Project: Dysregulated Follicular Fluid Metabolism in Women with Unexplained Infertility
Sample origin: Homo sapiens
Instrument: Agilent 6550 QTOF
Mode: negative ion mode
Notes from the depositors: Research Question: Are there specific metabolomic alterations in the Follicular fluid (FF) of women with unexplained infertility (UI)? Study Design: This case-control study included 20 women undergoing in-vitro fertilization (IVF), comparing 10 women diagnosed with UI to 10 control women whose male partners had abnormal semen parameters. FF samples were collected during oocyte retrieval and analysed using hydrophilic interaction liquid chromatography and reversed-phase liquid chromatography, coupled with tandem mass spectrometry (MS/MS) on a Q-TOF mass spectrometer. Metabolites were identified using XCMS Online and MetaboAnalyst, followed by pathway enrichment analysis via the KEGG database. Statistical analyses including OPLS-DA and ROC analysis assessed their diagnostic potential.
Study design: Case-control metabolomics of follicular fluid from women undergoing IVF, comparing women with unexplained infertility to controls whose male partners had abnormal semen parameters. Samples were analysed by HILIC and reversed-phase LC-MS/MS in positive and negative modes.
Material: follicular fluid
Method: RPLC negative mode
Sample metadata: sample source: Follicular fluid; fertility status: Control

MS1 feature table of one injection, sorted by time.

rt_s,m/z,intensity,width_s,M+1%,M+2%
342,159.874,1.0e3,12,-,-
342,292.977,1.0e3,21,-,-
342,189.865,9.8e2,38,-,-
342,186.997,8.2e2,62,-,-
342,134.864,7.6e2,11,-,-
342,619.325,7.2e2,18,-,-
342,345.221,6.2e2,11,-,-
342,352.123,5.9e2,17,-,-
342,543.211,4.3e2,9,-,-
343,157.858,1.5e3,127,-,-
343,240.986,1.1e3,24,-,-
343,320.984,9.7e2,10,-,-
343,362.984,8.7e2,15,-,-
343,430.984,6.9e2,6,-,-
343,256.816,6.8e2,39,-,-
343,132.864,6.8e2,27,-,-
343,507.240,6.5e2,8,-,-
343,224.991,6.5e2,17,-,-
343,412.991,5.9e2,8,-,-
343,144.989,5.7e2,9,-,-
343,283.253,5.2e2,24,-,-
344,345.139,1.2e3,7,-,-
344,342.975,1.0e3,12,-,-
344,349.039,9.9e2,9,-,-
344,125.870,8.8e2,26,-,-
344,374.982,8.8e2,12,-,-
344,583.349,8.5e2,15,-,-
344,280.987,8.5e2,9,-,-
344,264.847,8.1e2,70,-,-
344,127.866,7.7e2,104,-,-
344,466.997,7.3e2,7,-,-
344,469.015,7.2e2,11,-,-
344,217.844,7.1e2,31,-,-
344,524.995,5.3e2,7,-,-
344,256.765,3.7e2,7,-,-
346,318.982,1.3e3,33,-,-
346,565.145,1.2e3,20,-,-
346,340.985,9.9e2,20,-,-
346,478.202,8.6e2,16,-,-
346,314.980,8.5e2,18,-,-
346,306.983,8.2e2,7,-,-
346,115.917,7.9e2,36,-,-
346,576.264,7.3e2,24,-,-
346,655.133,6.2e2,26,-,-
346,152.879,5.6e2,32,-,-
346,311.007,5.3e2,15,-,-
346,212.988,5.1e2,8,-,-
346,491.249,4.9e2,10,-,-
346,149.893,4.1e2,6,-,-
347,324.985,1.3e3,12,-,-
347,372.988,9.7e2,37,-,-
347,248.985,9.1e2,34,-,-
347,214.990,7.1e2,29,-,-
347,484.993,7.0e2,8,-,-
347,256.979,6.3e2,8,-,-
347,258.811,4.8e2,14,-,-
347,170.830,4.7e2,8,-,-
347,142.947,4.3e2,10,-,-
349,322.988,1.2e3,25,-,-
349,264.983,9.6e2,18,-,-
349,274.981,6.7e2,10,-,-
349,392.944,6.1e2,15,-,-
349,194.077,5.6e2,32,-,-
349,237.083,5.4e2,14,-,-
349,221.113,5.3e2,9,-,-
349,210.995,5.2e2,8,-,-
350,356.987,1.3e3,25,-,-
350,418.991,1.1e3,30,-,-
350,462.168,9.7e2,21,-,-
350,233.858,7.9e2,78,-,-
350,301.108,5.8e2,11,-,-
352,385.159,2.6e3,30,-,-
352,220.846,2.0e3,92,-,-
352,143.861,1.5e3,210,-,-
352,327.210,9.8e2,16,-,-
352,352.123,9.2e2,25,-,-
352,398.989,9.0e2,14,-,-
352,439.089,8.3e2,17,-,-
352,430.997,8.1e2,21,-,-
352,168.868,6.3e2,48,-,-
352,162.014,5.7e2,52,-,-
352,268.795,5.4e2,22,-,-
352,176.832,4.5e2,21,-,-
352,377.156,4.3e2,16,-,-
354,156.891,2.4e3,289,-,-
354,254.982,1.4e3,26,-,-
354,294.172,1.4e3,27,-,-
354,382.983,1.1e3,9,-,-
354,400.989,1.0e3,11,-,-
354,634.270,1.0e3,19,-,-
354,472.996,9.1e2,23,-,-
354,479.209,4.7e2,16,-,-
354,325.196,4.2e2,13,-,-
355,382.132,2.3e3,39,-,-
355,242.981,1.3e3,51,-,-
355,294.983,9.9e2,8,-,-
355,302.980,9.8e2,15,-,-
355,224.844,8.6e2,33,-,-
355,443.207,6.7e2,10,-,-
355,217.846,6.1e2,22,-,-
